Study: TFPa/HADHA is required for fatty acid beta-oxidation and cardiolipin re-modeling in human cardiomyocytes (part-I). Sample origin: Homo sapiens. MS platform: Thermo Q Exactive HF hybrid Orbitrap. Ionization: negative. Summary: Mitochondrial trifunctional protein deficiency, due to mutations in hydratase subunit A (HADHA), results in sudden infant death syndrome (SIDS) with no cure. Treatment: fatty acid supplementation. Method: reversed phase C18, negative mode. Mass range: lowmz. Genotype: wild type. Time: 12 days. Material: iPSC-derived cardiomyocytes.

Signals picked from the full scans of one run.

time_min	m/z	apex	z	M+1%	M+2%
5.07	521.3850	1.4e5	-	-	-
5.08	198.0587	1.9e5	-	-	-
5.08	215.8967	1.5e5	-	-	-
5.09	800.5383	1.6e5	-	-	-
5.09	762.5303	1.4e5	-	-	-
5.09	759.5181	1.2e5	-	-	-
5.10	212.1330	7.1e5	-	-	-
5.10	804.5775	2.9e5	1	54	-
5.10	114.9350	2.9e5	-	-	-
5.10	197.1422	2.6e5	-	-	-
5.10	116.9333	1.9e5	-	-	-
5.10	123.9009	1.7e5	-	-	-
5.10	393.2841	1.5e5	-	-	-
5.10	760.5176	1.3e5	-	-	-
5.10	818.5478	1.2e5	-	-	-
5.10	197.3928	1.2e5	-	-	-
5.11	197.1363	4.8e5	-	-	-
5.11	836.5451	2.5e5	1	52	-
5.11	197.3872	2.1e5	-	-	-
5.11	212.9275	2.0e5	-	-	-
5.11	473.2825	1.9e5	-	-	-
5.11	798.5662	1.9e5	-	-	-
5.11	339.2000	1.5e5	-	-	-
5.11	788.9635	1.4e5	-	-	-
5.11	508.3501	1.3e5	-	-	-
5.11	367.2439	8.6e5	1	26	35
5.11	159.9746	8.5e5	1	7	-
5.11	135.8936	8.4e5	-	-	-
5.11	812.5422	8.1e5	1	46	-
5.11	394.2629	7.7e5	1	22	-
5.11	101.9325	7.6e5	-	-	-
5.11	139.0059	6.0e5	-	-	-
5.11	489.3951	5.3e5	1	38	-
5.11	156.9800	4.2e5	-	-	-
5.11	132.8990	3.6e5	-	-	-
5.11	888.4718	3.0e5	1	50	-
5.11	786.5308	2.8e5	1	59	-
5.11	864.5743	2.8e5	1	45	-
5.11	311.1687	2.3e5	-	-	-
5.11	774.5686	2.0e5	-	-	-
5.11	164.0456	2.0e5	-	-	-
5.11	102.9307	1.9e5	-	-	-
5.11	304.2481	1.8e5	-	-	-
5.11	875.4771	1.4e5	-	-	-
5.11	619.4624	1.4e5	1	45	-
5.11	876.4790	1.3e5	-	-	-
5.12	899.6033	9.2e5	1	59	21
5.12	802.5603	6.6e5	1	47	-
5.12	826.5562	4.6e5	1	52	-
5.12	325.1841	3.4e5	-	-	-
5.12	122.9683	2.5e5	-	-	-
5.12	116.9196	2.3e5	-	-	-
5.12	137.8907	2.2e5	-	-	-
5.12	134.0348	1.8e5	-	-	-
5.12	393.2953	1.7e5	-	-	-
5.12	840.4503	1.6e5	-	-	-
5.12	263.9499	1.3e5	-	-	-
5.13	212.0157	6.4e5	-	-	-
5.13	212.0524	1.3e5	-	-	-
5.13	105.0446	1.3e5	-	-	-
5.14	135.8936	4.0e5	-	-	-
5.14	171.1017	1.3e5	-	-	-
5.14	449.3125	1.1e6	-	-	-
5.14	854.5920	5.4e5	1	47	8
5.14	493.3594	3.8e5	-	-	-
5.14	582.5108	2.1e5	-	-	-
5.14	403.3066	1.2e5	-	-	-
5.15	568.4946	1.7e5	1	48	-
5.15	122.0348	1.7e5	-	-	-
5.15	159.0665	1.7e5	-	-	-
5.15	272.0960	1.4e5	-	-	-
5.15	255.0726	1.2e5	-	-	-
5.16	868.6084	1.2e6	1	48	16
5.16	134.8940	9.8e5	-	-	-
5.16	288.0308	1.7e5	-	-	-
5.16	107.0238	1.7e5	-	-	-
5.16	212.9247	1.3e5	-	-	-
5.17	120.0555	3.8e5	-	-	-
5.17	142.0400	1.5e5	-	-	-
5.17	121.0395	1.5e5	-	-	-
5.17	822.5672	1.5e5	-	-	-
5.17	157.0509	1.5e5	-	-	-
5.17	494.3603	1.2e5	-	-	-
5.18	230.0488	2.5e5	-	-	-
5.18	302.0885	2.5e5	-	-	-
5.18	420.3227	1.3e5	-	-	-
5.18	121.0283	1.3e5	-	-	-
5.19	344.1353	7.3e5	1	23	-
5.19	786.5663	5.0e5	1	53	-
5.19	450.3151	3.2e5	-	-	-
5.19	112.9844	1.4e5	-	-	-
5.19	612.5213	1.4e5	-	-	-
5.19	776.5838	1.3e5	-	-	-
5.20	672.4983	1.8e5	-	-	-
5.20	145.0509	1.6e5	-	-	-
5.20	117.0446	1.2e5	-	-	-
5.21	790.5026	1.7e5	-	-	-
5.21	481.3308	1.7e5	-	-	-
5.21	508.3503	1.6e5	-	-	-
5.22	823.4420	9.8e5	-	-	-
5.22	394.2629	3.8e5	1	28	-
5.22	325.1842	3.0e5	-	-	-
5.22	116.9196	1.4e5	-	-	-
5.22	159.9746	7.2e5	-	-	-
5.22	211.2283	1.6e5	-	-	-
5.22	212.9272	1.5e5	-	-	-
5.22	212.0978	1.2e5	-	-	-
5.23	116.9273	5.8e5	-	-	-
5.23	101.9325	5.3e5	-	-	-
5.23	804.5162	4.5e5	1	53	-
5.23	838.5993	4.3e5	1	56	-
5.23	785.5096	4.1e5	1	49	-
5.23	180.8843	3.3e5	-	-	-
5.23	160.9729	1.7e5	-	-	-
5.24	180.6334	7.9e5	-	-	-
5.24	180.8792	6.5e5	-	-	-
5.24	722.1616	4.6e5	1	47	-
5.24	722.8864	3.7e5	1	48	-
5.24	824.4450	3.6e5	-	-	-
5.24	139.0059	3.3e5	-	-	-
5.24	1054.7887	3.1e5	1	60	-
5.24	907.5651	3.1e5	1	49	-
5.24	715.5763	2.1e5	-	-	-
5.24	311.1688	1.9e5	-	-	-
5.24	159.9780	1.9e5	-	-	-
5.24	830.5926	1.5e5	-	-	-
5.25	241.2170	1.8e5	-	-	-
5.26	581.5269	7.4e5	-	-	-
5.26	212.1335	6.6e5	1	9	-
5.26	915.5975	6.2e5	1	57	8
5.26	854.5905	5.7e5	1	60	-
5.26	567.5111	3.4e5	1	43	-
5.26	792.6216	2.2e5	-	-	-
5.26	803.6013	2.0e5	-	-	-
5.26	777.6035	1.7e5	-	-	-
5.26	102.9307	1.6e5	-	-	-
5.28	828.5762	2.2e5	1	58	-
5.29	830.5337	1.7e5	1	75	-
5.29	208.3525	1.5e5	-	-	-
5.30	187.1323	9.7e5	-	-	-
5.30	772.5511	9.4e5	1	48	-
5.30	848.4546	7.9e5	1	55	19
5.30	212.0154	6.2e5	-	-	-
5.30	187.1376	5.2e5	2	12	-
5.30	187.3831	4.2e5	-	-	-
5.30	802.5985	3.9e5	-	-	-
5.30	811.5267	2.1e5	-	-	-
5.30	187.3884	2.1e5	-	-	-
5.30	933.5806	2.0e5	1	34	-
5.30	311.1687	1.8e5	-	-	-
5.30	119.0238	1.6e5	-	-	-
5.31	211.2297	1.4e5	-	-	-
5.32	718.5411	1.8e5	-	-	-
5.32	212.1001	1.5e5	-	-	-
5.32	763.5495	1.8e5	-	-	-
5.33	134.8935	4.6e5	-	-	-
5.33	894.6238	3.9e5	-	-	-
5.33	198.1442	2.7e5	-	-	-
5.33	198.1498	1.6e5	-	-	-
5.33	534.4251	1.2e5	-	-	-
5.33	198.3953	1.2e5	-	-	-
5.35	212.0591	3.9e5	-	-	-
5.35	212.0932	3.2e5	-	-	-
5.35	341.1274	1.4e5	-	-	-
5.35	159.0664	1.2e5	-	-	-
5.36	567.5108	1.2e6	1	33	-
5.36	826.5980	4.7e5	-	-	-
5.36	577.4146	3.5e5	-	-	-
5.36	367.2439	3.3e5	-	-	-
5.36	895.6281	3.0e5	-	-	-
5.36	383.1745	2.4e5	-	-	-
5.36	533.4222	2.2e5	-	-	-
5.36	434.3386	1.9e5	-	-	-
5.36	269.2485	1.8e5	-	-	-
5.36	584.5012	1.7e5	-	-	-
5.36	802.5609	1.5e5	-	-	-
5.37	687.5455	2.3e5	-	-	-
5.37	866.5921	1.8e5	1	73	-
5.38	174.6284	1.4e5	-	-	-
5.39	819.5053	2.8e5	-	-	-
5.39	728.5248	2.1e5	-	-	-
5.39	714.5094	1.9e5	-	-	-
5.39	331.2673	1.8e5	-	-	-
5.39	201.1444	1.8e5	-	-	-
5.39	819.0040	1.7e5	-	-	-
5.40	204.6480	1.0e6	2	15	-
5.40	212.0192	7.0e5	-	-	-
5.40	744.5532	6.3e5	1	38	-
5.40	204.6542	5.4e5	-	-	-
5.40	204.8989	4.9e5	-	-	-
5.40	204.9050	2.9e5	-	-	-
5.40	304.2443	2.2e5	-	-	-
5.40	191.6350	4.1e5	-	-	-
5.40	819.6863	3.3e5	-	-	-
5.40	191.6403	2.4e5	-	-	-
5.40	181.1326	2.2e5	-	-	-
5.40	191.8861	1.5e5	-	-	-
5.40	181.1369	1.3e5	-	-	-
5.41	230.0487	2.3e5	-	-	-
5.43	900.5955	2.1e5	-	-	-
5.43	304.2481	1.9e5	-	-	-
5.44	552.4999	1.2e5	-	-	-
5.46	212.1353	2.4e5	-	-	-
5.47	208.3509	1.6e5	-	-	-
5.48	894.6242	6.0e5	1	42	-
5.48	149.1314	4.6e5	-	-	-
5.48	145.6275	2.8e5	-	-	-
5.48	820.5633	1.7e5	-	-	-
5.48	149.3823	1.6e5	-	-	-
5.48	145.6311	1.6e5	-	-	-
5.48	777.6143	1.4e5	-	-	-
5.48	828.6137	1.3e5	-	-	-
5.48	123.0552	1.3e5	-	-	-
5.49	621.5212	5.6e5	1	46	-
5.49	791.6294	3.8e5	1	40	-
5.49	149.1352	2.6e5	-	-	-
5.49	304.2446	2.0e5	-	-	-
5.49	596.7903	1.7e5	-	-	-
5.49	157.0509	1.5e5	-	-	-
5.49	628.5163	1.5e5	-	-	-
5.49	926.6116	1.3e5	-	-	-
5.49	833.6023	1.3e5	-	-	-
5.50	696.4881	9.3e5	1	47	19
5.50	114.9350	2.0e5	-	-	-
5.50	637.5153	1.3e5	-	-	-
5.51	212.0558	2.4e5	-	-	-
5.51	912.5955	1.5e5	1	46	-
5.51	212.0202	7.2e5	-	-	-
5.51	566.5157	2.0e5	-	-	-
5.51	215.8961	1.5e5	-	-	-
5.51	208.3535	1.4e5	-	-	-
5.51	798.5272	1.2e5	-	-	-
5.51	239.0953	1.2e5	-	-	-
5.52	106.0398	3.8e5	-	-	-
5.52	786.6112	1.5e5	-	-	-
5.53	852.6135	7.7e5	1	49	-
5.53	838.5993	2.0e5	1	74	-
5.54	464.3306	6.6e5	-	-	-
5.54	580.5316	3.1e5	-	-	-
5.54	826.5979	2.4e5	1	65	-
5.54	856.6083	2.3e5	1	47	-
5.54	179.1312	1.6e5	-	-	-
5.54	211.1523	1.3e5	-	-	-
5.54	240.0589	1.2e5	-	-	-
5.55	165.0400	1.0e6	-	-	-
5.55	212.1276	4.7e5	-	-	-
5.55	847.6188	3.9e5	-	-	-
5.55	871.6269	3.7e5	1	31	-
5.55	762.5440	1.5e5	-	-	-
5.55	211.2301	1.4e5	-	-	-
5.55	239.0593	7.2e5	-	-	-
5.55	313.0785	6.8e5	1	26	16
5.55	223.0278	2.8e5	-	-	-
5.55	752.5523	1.6e5	-	-	-
5.55	417.3223	1.5e5	-	-	-
5.55	212.9239	1.2e5	-	-	-
5.56	359.1537	2.7e5	-	-	-
5.56	241.2170	1.9e5	-	-	-
5.56	236.9712	1.2e5	-	-	-
5.57	253.2171	1.4e5	-	-	-
5.58	619.4620	1.7e5	-	-	-
5.58	339.2000	1.3e5	-	-	-
5.58	191.6349	8.2e5	2	13	-
5.58	866.4663	7.9e5	1	60	25
5.58	625.5170	5.7e5	1	49	-
5.58	101.9325	4.8e5	-	-	-
5.58	191.6405	4.2e5	-	-	-
5.58	848.5435	4.0e5	1	42	-
5.58	191.8857	3.7e5	-	-	-
5.58	269.0883	3.2e5	-	-	-
5.58	722.5052	3.1e5	1	36	-
5.58	598.4971	3.0e5	-	-	-
5.58	325.1843	2.7e5	-	-	-
5.58	158.9381	2.2e5	-	-	-
5.58	562.5211	2.2e5	-	-	-
5.58	191.8912	2.0e5	-	-	-
5.58	311.1689	1.9e5	-	-	-
5.58	286.1115	1.7e5	-	-	-
5.58	160.9728	1.7e5	-	-	-
5.58	878.6281	1.6e5	-	-	-
5.58	341.1278	1.4e5	-	-	-
5.59	134.8935	9.7e5	-	-	-
5.59	136.8905	3.1e5	-	-	-
5.59	139.0059	2.7e5	-	-	-
5.60	215.8976	1.4e5	-	-	-
5.60	465.3269	1.3e5	-	-	-
5.61	198.0587	1.7e5	-	-	-
5.62	255.0727	1.7e5	-	-	-
5.62	762.5691	7.5e5	1	45	-
5.63	842.5916	5.7e5	1	48	-
5.63	842.4657	2.1e5	1	44	-
5.63	493.3582	1.9e5	-	-	-
5.63	699.5214	1.8e5	-	-	-
5.63	834.5267	1.8e5	1	47	-
5.63	345.1374	1.7e5	-	-	-
5.63	294.1794	1.5e5	-	-	-
5.63	303.2329	1.3e5	-	-	-
5.64	106.0398	3.9e5	-	-	-
5.64	367.2440	3.0e5	-	-	-
5.64	810.5276	2.0e5	-	-	-
5.64	840.6146	2.0e5	-	-	-
5.64	159.0664	1.6e5	-	-	-
5.64	685.5052	1.3e5	-	-	-
5.64	806.5917	1.3e5	-	-	-
5.64	379.2690	1.2e5	-	-	-
5.64	115.0752	1.2e5	-	-	-
5.65	854.6293	5.2e5	1	58	-
5.65	420.3226	1.4e5	-	-	-
5.65	146.0236	1.2e5	-	-	-
5.65	824.5436	1.2e5	-	-	-
5.65	211.2270	1.6e5	-	-	-
5.65	212.9270	1.5e5	-	-	-
5.65	212.0523	1.2e5	-	-	-
5.66	212.0590	3.7e5	-	-	-
5.66	394.2628	2.3e5	-	-	-
5.66	818.5333	1.7e5	1	52	-
5.67	212.1304	8.1e5	-	-	-
5.67	788.5826	8.0e5	1	48	-
5.67	114.9350	1.9e5	-	-	-
5.67	405.3038	1.2e5	-	-	-
5.68	774.5456	7.4e5	1	64	-
5.68	850.4708	5.8e5	1	64	13
5.69	187.6362	5.4e5	-	-	-
5.69	832.5486	3.2e5	1	62	-
5.69	187.6415	2.9e5	-	-	-
5.69	187.8871	2.7e5	-	-	-
5.69	620.5375	2.7e5	1	56	-
5.69	770.5617	1.9e5	-	-	-
5.69	145.6325	1.8e5	-	-	-
5.69	693.5102	1.7e5	-	-	-
5.69	636.5321	1.5e5	-	-	-
5.69	880.6449	1.5e5	-	-	-
5.69	187.8921	1.3e5	-	-	-
5.69	149.1399	1.2e5	-	-	-
5.70	764.5825	7.3e5	1	48	11
5.70	584.5271	7.0e5	-	-	-
5.70	148.8854	6.9e5	-	-	-
5.70	145.3815	4.2e5	-	-	-
5.70	838.5985	3.7e5	1	62	-
5.70	148.8892	3.5e5	-	-	-
5.70	149.1363	2.7e5	-	-	-
5.70	304.2462	2.6e5	-	-	-
5.70	145.3851	2.2e5	-	-	-
5.70	601.5183	1.8e5	-	-	-
5.71	212.0175	7.8e5	-	-	-
5.72	212.0556	2.8e5	-	-	-
5.72	585.5302	3.3e5	-	-	-
5.72	832.6080	2.5e5	1	61	-
5.72	441.3952	2.2e5	-	-	-
5.72	931.9190	1.9e5	-	-	-
5.72	537.5275	1.6e5	-	-	-
5.73	155.0703	1.2e5	-	-	-
5.74	856.6081	7.0e5	1	55	13
5.74	814.5984	3.3e5	1	47	-
5.74	279.2328	1.6e5	-	-	-
5.74	297.2433	1.3e5	-	-	-
5.75	828.6136	7.4e5	1	55	-
5.76	130.0399	3.7e5	-	-	-
5.76	164.0456	1.8e5	-	-	-
5.76	121.0395	1.7e5	-	-	-
5.76	661.5055	2.2e5	1	50	-
5.76	780.5686	2.1e5	1	45	-
5.76	345.1374	2.0e5	-	-	-
5.76	493.3593	1.9e5	1	48	-
5.76	394.2630	1.8e5	-	-	-
5.76	211.2297	1.6e5	-	-	-
5.76	886.6168	1.4e5	-	-	-
5.76	369.1589	1.4e5	-	-	-
5.76	872.5985	1.3e5	1	85	-
5.76	369.2411	1.2e5	-	-	-
5.76	212.9244	1.2e5	-	-	-
5.76	756.5172	1.2e5	-	-	-
5.77	302.0886	3.1e5	-	-	-
5.77	142.0400	1.7e5	-	-	-
5.77	605.4795	1.4e5	-	-	-
5.77	591.4632	1.2e5	-	-	-
5.78	114.9351	2.0e5	-	-	-
5.78	112.9844	1.4e5	-	-	-
5.78	171.0664	1.2e5	-	-	-
5.79	754.5674	5.2e5	-	-	-
5.79	156.0557	1.3e5	-	-	-
5.80	212.1332	6.5e5	1	13	-
5.80	840.6150	3.5e5	1	61	-
5.80	134.0348	2.0e5	-	-	-
5.80	607.5425	1.6e5	1	56	-
5.80	282.2520	1.4e5	-	-	-
5.80	115.0290	1.3e5	-	-	-
5.81	854.6292	1.1e6	1	57	16
5.81	107.0238	1.8e5	-	-	-
5.81	816.6137	1.4e5	-	-	-
5.81	605.4472	1.3e5	-	-	-
5.81	782.5331	3.2e5	1	54	-
5.82	149.1315	2.3e5	-	-	-
5.82	420.3230	1.8e5	-	-	-
5.82	621.5578	1.2e5	-	-	-
5.83	830.6283	3.0e5	1	57	-
5.83	208.3534	1.4e5	-	-	-
5.83	149.1352	1.3e5	-	-	-
5.83	152.6392	1.3e5	-	-	-
5.83	690.5350	1.3e5	-	-	-
